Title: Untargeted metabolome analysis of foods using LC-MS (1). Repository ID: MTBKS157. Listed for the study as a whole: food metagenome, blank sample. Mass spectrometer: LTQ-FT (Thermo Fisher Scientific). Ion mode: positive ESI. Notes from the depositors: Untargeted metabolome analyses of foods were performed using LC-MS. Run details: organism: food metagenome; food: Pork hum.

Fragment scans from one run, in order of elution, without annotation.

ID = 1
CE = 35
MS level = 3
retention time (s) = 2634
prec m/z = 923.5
mass,relative abundance
313.3,3
468.2,4
519.5,3
540.3,3
546.8,5
581.7,4
669.6,5
697.3,4
782.5,9
807.6,7
836.6,5
853.5,7
855.2,4
862.3,4
867.6,6
875.9,14
884.7,100
885.5,6

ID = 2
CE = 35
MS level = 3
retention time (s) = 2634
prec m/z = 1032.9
mass,relative abundance
373.2,8
493.5,8
641.7,7
786.0,5
788.4,6
853.6,18
874.3,7
884.8,19
923.5,100
955.2,10
958.2,20
961.1,51
980.4,6
989.0,10
994.2,15
1007.7,19
1015.1,23
1015.7,7

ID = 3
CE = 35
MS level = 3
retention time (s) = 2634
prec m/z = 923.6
mass,relative abundance
406.3,3
523.4,3
546.7,3
651.7,6
674.4,4
748.9,5
764.1,3
782.1,12
787.8,4
853.2,9
856.4,3
870.5,3
877.3,3
882.4,5
883.3,3
884.6,100
885.4,5
890.9,6

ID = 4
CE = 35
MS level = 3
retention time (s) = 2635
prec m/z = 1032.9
mass,relative abundance
378.6,2
579.3,8
623.4,3
720.5,12
722.7,18
740.6,7
853.7,4
885.4,3
887.1,3
923.7,100
924.9,4
958.3,20
961.3,13
964.0,11
992.3,3

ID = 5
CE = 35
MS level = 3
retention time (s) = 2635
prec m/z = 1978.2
mass,relative abundance
1817.2,7
1828.5,8
1858.6,7
1890.7,43
1902.8,8
1904.1,70
1907.4,9
1920.8,10
1925.3,7
1932.1,10
1944.1,33
1950.6,12
1951.3,12
1953.0,11
1956.4,15
1959.6,14
1967.9,100
1972.7,41

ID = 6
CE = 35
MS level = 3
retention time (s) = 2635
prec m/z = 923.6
mass,relative abundance
299.1,5
468.3,5
479.2,5
485.5,12
512.2,5
588.5,5
589.6,10
623.8,10
651.5,6
652.3,10
669.3,10
754.8,9
765.4,6
781.9,5
836.7,6
853.5,6
874.1,5
884.9,100

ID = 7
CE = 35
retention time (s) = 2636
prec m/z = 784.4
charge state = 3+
mass,relative abundance
397.2,3
496.3,5
928.8,100
929.6,15
978.4,25
979.1,6
1027.8,13
1077.5,4
1929.0,3
1943.4,7
1950.5,3
1962.8,5
1968.8,4
1970.4,4
1975.5,7
1985.5,5
1987.2,7
1997.5,3

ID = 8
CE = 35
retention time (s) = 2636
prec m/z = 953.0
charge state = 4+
mass,relative abundance
884.8,40
885.7,8
923.5,100
924.1,35
929.6,7
993.7,12
994.5,9
1004.2,7
1024.5,7
1033.0,55
1042.5,15
1065.0,7
1070.7,48
1103.9,11
1909.0,12
1947.0,9
1963.7,16
1992.7,17

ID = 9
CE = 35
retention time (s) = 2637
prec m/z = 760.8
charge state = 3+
mass,relative abundance
397.2,8
478.4,7
496.3,16
819.7,6
844.8,5
893.0,94
893.8,100
942.9,63
992.2,37
993.1,8
1003.4,6
1041.9,15
1928.9,6
1967.6,7
1993.5,6
1994.9,30
1995.6,7
1996.4,13

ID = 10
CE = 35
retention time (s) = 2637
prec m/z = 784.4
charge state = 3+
mass,relative abundance
397.3,4
478.3,3
496.3,6
884.2,3
928.8,100
978.3,29
1027.5,9
1028.1,7
1077.4,7
1861.4,3
1919.8,5
1942.0,3
1960.4,6
1963.0,3
1967.9,2
1975.1,6
1978.6,4
1992.0,5

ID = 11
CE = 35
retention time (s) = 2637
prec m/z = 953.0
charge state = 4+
mass,relative abundance
697.2,6
884.8,26
912.5,5
923.5,100
993.9,17
1025.6,5
1032.9,36
1042.4,13
1050.3,5
1070.6,35
1178.9,5
1179.7,5
1926.7,8
1945.8,11
1970.3,18
1980.1,17
1985.7,6
1987.4,9

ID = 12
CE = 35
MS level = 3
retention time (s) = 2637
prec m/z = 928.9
mass,relative abundance
453.1,7
455.5,6
583.5,14
683.3,5
746.7,17
755.7,34
756.6,6
810.4,5
819.7,32
820.3,19
866.1,5
875.4,100
880.3,9
884.3,49
885.0,5
908.4,10
910.7,5
919.5,11

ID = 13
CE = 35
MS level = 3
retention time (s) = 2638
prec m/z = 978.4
mass,relative abundance
414.4,12
526.5,12
554.5,29
682.6,38
702.2,11
819.5,29
869.0,16
869.6,38
880.3,82
881.1,12
908.7,16
924.9,17
928.7,100
929.4,74
934.0,61
942.8,19
949.6,11
958.6,21

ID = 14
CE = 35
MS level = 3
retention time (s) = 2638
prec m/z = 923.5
mass,relative abundance
495.2,6
523.1,6
540.4,7
669.4,10
757.8,6
764.8,8
782.7,11
807.6,10
835.4,8
851.2,7
853.6,9
856.0,15
874.8,13
875.9,7
884.7,100
885.8,9
888.3,7
911.2,9

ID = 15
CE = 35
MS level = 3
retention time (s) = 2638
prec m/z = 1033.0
mass,relative abundance
787.6,6
803.5,6
876.4,10
884.8,42
918.3,9
923.4,100
924.0,49
940.7,19
955.8,5
958.5,42
961.6,37
964.1,6
977.1,6
993.7,17
994.5,17
997.9,7
1015.8,7
1021.3,12

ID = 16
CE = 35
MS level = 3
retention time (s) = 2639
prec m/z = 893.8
mass,relative abundance
424.2,5
455.5,5
503.2,5
583.5,24
590.4,5
741.5,13
746.7,51
747.6,6
755.6,32
756.4,24
810.8,5
819.8,100
820.6,21
828.4,10
829.2,6
844.5,6
875.0,9
884.7,15

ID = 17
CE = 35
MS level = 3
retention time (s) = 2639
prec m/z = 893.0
mass,relative abundance
453.3,10
455.5,10
549.0,11
583.6,35
584.5,7
643.3,9
737.7,21
741.9,13
746.8,86
749.4,7
755.7,100
796.1,15
809.5,12
811.5,13
819.7,99
828.7,17
844.7,33
875.2,27

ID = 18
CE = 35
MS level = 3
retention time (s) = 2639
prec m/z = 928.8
mass,relative abundance
446.5,9
554.5,9
583.5,39
737.9,12
741.8,17
746.6,38
755.5,45
819.6,90
820.2,10
828.4,9
857.0,9
875.3,100
880.1,9
884.0,64
884.8,21
908.6,15
910.8,10
919.7,32

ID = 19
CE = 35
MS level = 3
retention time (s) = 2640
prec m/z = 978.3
mass,relative abundance
527.2,4
554.5,8
637.3,9
654.7,6
682.6,24
683.8,4
817.8,10
818.6,5
819.7,7
869.6,5
871.0,6
880.0,48
884.4,11
908.5,5
928.8,100
933.7,21
960.1,6
960.9,3

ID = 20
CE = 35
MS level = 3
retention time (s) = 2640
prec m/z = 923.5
mass,relative abundance
447.8,6
493.9,5
522.2,7
611.4,6
635.4,13
651.5,7
669.3,5
675.9,6
748.3,7
764.6,5
774.3,7
808.2,13
835.6,11
862.5,10
867.1,10
884.6,100
885.3,50
888.2,7

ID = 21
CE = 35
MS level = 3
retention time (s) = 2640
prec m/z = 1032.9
mass,relative abundance
281.4,4
464.5,14
540.2,2
604.9,3
610.4,3
723.8,3
764.3,4
835.5,4
884.6,17
923.5,100
924.2,6
958.6,7
961.0,38
983.0,3
984.7,11
994.5,7
997.6,6
1001.9,2

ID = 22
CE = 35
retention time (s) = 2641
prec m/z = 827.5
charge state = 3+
mass,relative abundance
508.3,9
607.3,12
625.4,7
751.0,47
751.8,4
815.7,4
928.8,100
978.3,30
1027.8,14
1880.7,3
1968.5,3
1975.7,5
1980.5,6
1982.6,16
1984.8,9
1994.2,3
1995.0,11
1998.4,3

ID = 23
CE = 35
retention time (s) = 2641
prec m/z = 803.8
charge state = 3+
mass,relative abundance
508.3,7
607.4,12
625.4,4
727.3,67
792.0,6
893.3,100
942.8,40
992.3,20
1090.3,4
1939.0,9
1951.9,4
1955.9,12
1959.0,6
1961.7,4
1964.9,5
1981.2,31
1994.7,6
1997.3,10

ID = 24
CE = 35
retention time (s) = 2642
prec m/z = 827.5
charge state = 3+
mass,relative abundance
508.2,13
607.3,19
608.3,7
625.4,8
751.2,98
815.8,14
928.6,92
929.2,100
978.1,27
978.7,33
1027.6,19
1028.4,12
1884.6,14
1928.4,10
1953.3,8
1976.1,14
1994.8,17
1999.0,8

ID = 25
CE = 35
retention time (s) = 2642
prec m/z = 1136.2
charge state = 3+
mass,relative abundance
1081.2,32
1184.5,7
1216.8,8
1900.9,9
1922.0,9
1939.1,100
1945.1,6
1947.1,14
1948.5,6
1949.5,10
1953.6,7
1962.6,7
1966.4,7
1977.3,27
1980.0,31
1987.8,13
1993.1,31
1995.1,18

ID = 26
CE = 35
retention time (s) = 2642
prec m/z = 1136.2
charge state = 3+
mass,relative abundance
1081.2,15
1580.8,12
1590.3,20
1906.1,9
1929.2,63
1946.7,10
1951.6,21
1954.4,100
1955.5,19
1967.9,8
1972.7,21
1975.1,41
1989.0,10
1990.0,29
1994.3,23
1996.5,27
1997.8,47
1999.8,15

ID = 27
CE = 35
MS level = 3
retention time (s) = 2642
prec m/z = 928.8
mass,relative abundance
455.3,7
583.5,31
661.6,5
693.2,9
737.7,8
746.5,18
747.2,13
755.5,34
756.3,7
809.5,10
810.7,6
819.8,41
875.2,100
880.1,10
884.3,48
893.1,6
908.5,10
919.6,8

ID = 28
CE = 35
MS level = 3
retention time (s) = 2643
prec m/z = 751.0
mass,relative abundance
296.2,78
297.0,16
367.4,93
395.3,100
396.3,43
467.5,6
492.4,34
524.5,36
528.4,14
529.3,20
582.4,15
583.7,22
619.8,19
637.4,23
661.7,8
663.2,8
721.5,63
737.4,11

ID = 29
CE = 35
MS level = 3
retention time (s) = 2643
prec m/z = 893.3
mass,relative abundance
427.3,3
455.4,7
583.4,21
584.4,9
590.5,8
613.7,3
642.5,4
733.0,4
741.7,11
746.7,49
747.4,15
755.7,90
796.1,4
809.5,4
811.3,14
819.7,100
875.2,6
877.7,5

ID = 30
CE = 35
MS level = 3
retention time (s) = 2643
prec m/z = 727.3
mass,relative abundance
226.8,20
251.3,6
296.3,58
367.3,34
368.3,10
395.4,100
396.2,6
425.6,7
443.0,15
471.3,10
492.5,8
583.5,29
590.7,47
602.0,16
614.4,8
652.5,6
689.2,8
712.8,13

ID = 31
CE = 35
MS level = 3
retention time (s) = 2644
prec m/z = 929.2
mass,relative abundance
583.4,32
741.9,11
746.5,22
747.2,24
755.8,100
809.5,12
810.6,18
817.6,11
819.7,71
820.5,16
875.1,73
875.8,82
880.3,18
884.3,73
908.5,25
909.6,13
910.9,16
919.7,40

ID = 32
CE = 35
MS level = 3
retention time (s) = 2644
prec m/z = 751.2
mass,relative abundance
251.0,11
295.9,23
297.1,3
349.5,5
367.4,43
395.2,100
396.4,20
492.5,14
514.3,7
574.6,6
589.8,27
619.5,51
637.8,19
644.4,8
722.4,37
737.0,21

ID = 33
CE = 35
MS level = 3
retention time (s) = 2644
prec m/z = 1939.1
mass,relative abundance
1816.0,11
1820.0,11
1840.0,6
1863.1,8
1871.2,26
1879.0,5
1885.3,10
1889.9,5
1897.8,8
1903.2,33
1909.0,9
1912.1,13
1917.3,13
1920.3,9
1921.6,41
1923.8,100
1926.6,5
1932.7,10

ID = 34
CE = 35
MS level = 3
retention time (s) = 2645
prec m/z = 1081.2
mass,relative abundance
673.3,80
934.5,20
954.1,100
1061.7,21

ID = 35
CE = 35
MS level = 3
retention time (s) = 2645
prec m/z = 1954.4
mass,relative abundance
1844.2,16
1848.8,31
1850.9,25
1864.8,10
1865.8,14
1885.7,22
1890.6,25
1918.2,11
1920.9,25
1923.3,13
1924.5,9
1931.3,59
1933.0,57
1936.0,100
1946.3,22
1949.3,17
1950.4,37
1951.8,57

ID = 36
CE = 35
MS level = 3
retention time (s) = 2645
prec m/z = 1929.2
mass,relative abundance
1780.2,5
1781.5,11
1787.2,7
1814.5,7
1824.4,11
1829.9,100
1865.4,13
1867.6,12
1871.0,6
1874.3,21
1895.0,7
1907.0,5
1910.1,9
1912.9,4
1915.3,11
1918.2,10
1922.7,10
1927.2,16

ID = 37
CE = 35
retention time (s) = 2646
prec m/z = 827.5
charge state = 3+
mass,relative abundance
409.3,3
508.2,8
607.3,11
625.3,5
751.0,53
815.6,5
928.8,100
978.3,34
1027.7,14
1125.8,2
1929.1,2
1958.9,3
1979.4,2
1983.1,7
1984.7,21
1993.9,7
1996.8,27
1998.5,6

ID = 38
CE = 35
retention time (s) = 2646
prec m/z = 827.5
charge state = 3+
mass,relative abundance
508.2,8
607.2,13
608.3,4
625.4,7
751.1,55
815.6,5
928.8,100
929.7,16
978.4,31
979.2,6
1027.6,8
1028.3,12
1916.4,16
1956.3,13
1991.9,5
1995.5,11
1996.9,7
1998.0,7

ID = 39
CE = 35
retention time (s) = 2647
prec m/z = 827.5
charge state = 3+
mass,relative abundance
409.2,3
508.3,8
607.4,15
625.4,7
750.9,47
752.0,3
815.4,3
928.6,100
929.2,6
978.2,35
1027.6,17
1125.7,3
1782.4,2
1821.8,6
1942.6,4
1951.5,4
1980.7,2
1998.0,2

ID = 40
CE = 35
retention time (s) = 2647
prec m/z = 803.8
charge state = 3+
mass,relative abundance
508.3,10
607.2,14
608.3,4
625.4,5
727.3,62
728.1,4
792.0,7
893.3,100
942.8,38
992.3,16
1090.4,5
1825.8,5
1914.2,12
1940.4,6
1976.5,4
1986.6,15
1988.2,4
1994.8,4

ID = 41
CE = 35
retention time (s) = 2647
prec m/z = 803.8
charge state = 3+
mass,relative abundance
508.2,14
607.2,28
608.3,7
625.4,7
727.4,100
792.1,13
893.1,78
893.7,88
942.8,50
943.7,8
992.4,30
1090.3,6
1894.0,4
1947.8,6
1969.6,11
1976.0,7
1996.1,4
1999.5,6

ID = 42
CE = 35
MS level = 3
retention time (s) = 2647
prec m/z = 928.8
mass,relative abundance
427.2,5
453.2,9
583.4,22
661.5,6
737.9,9
746.8,34
755.7,29
771.1,5
819.5,26
820.1,24
861.5,6
875.4,100
880.3,4
884.0,25
884.7,13
908.7,9
910.8,6
919.9,15

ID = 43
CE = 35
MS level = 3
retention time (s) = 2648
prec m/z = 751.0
mass,relative abundance
296.2,71
297.5,13
347.3,11
366.8,56
367.4,46
395.1,100
396.2,10
492.3,17
528.2,24
538.5,16
564.6,14
583.5,6
619.7,86
629.2,11
652.2,26
712.6,16
721.7,20
736.5,24

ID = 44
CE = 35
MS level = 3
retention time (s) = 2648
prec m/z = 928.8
mass,relative abundance
455.4,7
583.3,22
661.5,7
733.1,4
741.8,12
746.8,23
755.7,40
810.6,16
819.5,28
820.2,27
831.6,8
866.2,7
875.3,100
876.0,6
884.4,45
908.4,8
910.8,7
919.8,11

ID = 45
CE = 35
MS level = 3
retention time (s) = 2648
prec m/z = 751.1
mass,relative abundance
296.2,51
322.3,7
367.2,23
368.1,5
369.2,3
395.4,100
396.3,13
478.6,8
492.4,12
493.3,4
555.8,5
619.6,40
638.1,9
693.6,8
715.9,21
721.8,12
736.4,15

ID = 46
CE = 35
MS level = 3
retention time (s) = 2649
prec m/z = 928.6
mass,relative abundance
426.6,8
455.5,12
583.4,26
661.6,6
741.6,13
746.4,22
755.4,60
809.6,6
819.6,62
826.7,6
831.7,6
870.3,11
875.1,100
880.0,10
884.1,65
908.5,23
909.5,7
910.6,12

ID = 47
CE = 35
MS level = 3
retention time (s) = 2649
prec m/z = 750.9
mass,relative abundance
294.2,22
296.2,89
315.1,12
324.6,6
367.3,39
369.0,4
395.1,100
396.3,3
439.6,10
448.6,28
583.8,10
601.6,9
619.5,37
637.4,76
638.9,3
651.8,10
721.2,22
736.8,26

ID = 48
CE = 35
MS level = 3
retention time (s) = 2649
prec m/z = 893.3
mass,relative abundance
455.3,12
555.4,8
566.4,7
583.5,55
584.4,15
590.4,10
681.4,7
696.9,28
746.5,76
747.3,16
755.8,92
819.5,100
820.3,46
828.9,7
875.4,13
877.6,8
884.0,11
884.7,10

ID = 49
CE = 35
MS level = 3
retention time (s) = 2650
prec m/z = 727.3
mass,relative abundance
296.2,49
367.3,50
368.3,4
395.3,100
461.2,7
492.5,15
504.9,4
583.5,3
588.5,3
590.5,4
595.8,26
602.3,34
653.5,4
680.2,3
682.7,12
690.7,5
709.7,8

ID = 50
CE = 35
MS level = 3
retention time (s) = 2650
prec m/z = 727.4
mass,relative abundance
223.3,6
252.3,6
296.2,72
324.2,6
367.3,39
394.6,6
395.2,100
396.1,3
413.2,3
488.7,5
489.4,7
591.4,23
596.2,49
602.3,59
604.3,6
628.7,4
652.4,25
653.5,6

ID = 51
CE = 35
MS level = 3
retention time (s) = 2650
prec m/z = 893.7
mass,relative abundance
455.3,11
583.5,23
590.2,17
697.6,9
737.7,20
741.3,11
746.7,69
747.5,13
755.7,100
801.1,8
810.7,8
811.5,9
819.7,97
820.5,20
844.7,22
845.3,8
875.4,32
878.5,9

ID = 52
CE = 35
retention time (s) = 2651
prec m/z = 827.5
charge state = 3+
mass,relative abundance
409.2,3
508.2,8
526.3,3
607.3,15
608.3,3
625.3,5
751.0,48
751.7,3
815.7,5
928.8,100
978.3,34
1027.8,15
1125.7,3
1913.2,12
1962.3,4
1980.6,2
1983.9,6
1999.4,4

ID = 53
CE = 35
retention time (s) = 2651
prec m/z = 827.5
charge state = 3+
mass,relative abundance
508.3,10
607.3,14
625.4,7
751.1,66
815.8,8
928.8,100
929.6,16
978.4,33
979.4,3
1027.8,12
1028.7,3
1126.3,4
1918.1,5
1939.4,3
1963.4,5
1977.8,4
1980.9,6
1988.3,6

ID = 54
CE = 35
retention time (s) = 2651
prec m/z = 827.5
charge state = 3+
mass,relative abundance
508.3,9
607.4,12
625.4,7
750.8,43
815.5,7
928.6,100
978.1,34
1027.6,13
1879.7,9
1932.8,2
1935.2,3
1970.6,4
1977.6,6
1983.9,9
1985.5,10
1988.1,5
1993.3,3
1997.4,4

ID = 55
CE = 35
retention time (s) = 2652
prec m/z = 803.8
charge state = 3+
mass,relative abundance
409.1,4
508.2,11
607.3,27
608.4,5
625.3,6
727.3,100
792.0,9
893.1,98
893.7,45
942.8,60
992.3,25
1090.4,5
1917.6,4
1930.7,41
1968.5,7
1973.5,7
1975.0,4
1990.0,6

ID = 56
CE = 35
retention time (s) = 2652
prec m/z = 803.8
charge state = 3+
mass,relative abundance
508.2,12
607.3,17
608.3,4
625.4,6
727.4,86
792.0,9
893.3,100
894.2,16
942.9,44
992.4,19
1090.3,4
1920.0,15
1924.2,5
1961.8,10
1981.9,20
1982.9,5
1987.7,4
1995.1,33

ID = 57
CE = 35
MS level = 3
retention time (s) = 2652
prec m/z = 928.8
mass,relative abundance
455.3,8
583.5,11
642.3,4
661.5,6
746.7,22
755.7,37
810.8,9
819.8,39
831.6,6
875.2,100
880.3,8
884.2,36
885.1,4
893.6,7
902.1,6
908.7,8
910.9,9
919.7,16

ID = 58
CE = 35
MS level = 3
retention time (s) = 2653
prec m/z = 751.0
mass,relative abundance
251.3,2
296.1,22
298.3,3
326.3,9
351.1,3
367.5,26
395.4,100
447.7,5
492.6,4
537.9,6
614.2,19
619.4,8
620.1,4
637.7,11
652.9,32
653.7,5
732.7,8
736.4,6

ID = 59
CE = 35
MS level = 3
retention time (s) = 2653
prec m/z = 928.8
mass,relative abundance
566.5,7
572.6,6
661.5,6
724.2,8
747.0,18
755.7,29
809.6,6
810.6,7
817.7,7
819.5,29
820.1,29
831.8,8
875.3,100
876.2,8
880.6,7
884.3,22
908.6,6
919.8,6

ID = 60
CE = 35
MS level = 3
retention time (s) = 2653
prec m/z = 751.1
mass,relative abundance
268.2,9
296.0,96
367.4,18
368.6,16
395.3,94
396.2,20
446.4,7
584.4,7
592.8,20
599.4,8
602.6,8
603.5,12
619.5,100
680.8,30
685.4,34
701.7,15
736.3,24
737.5,27
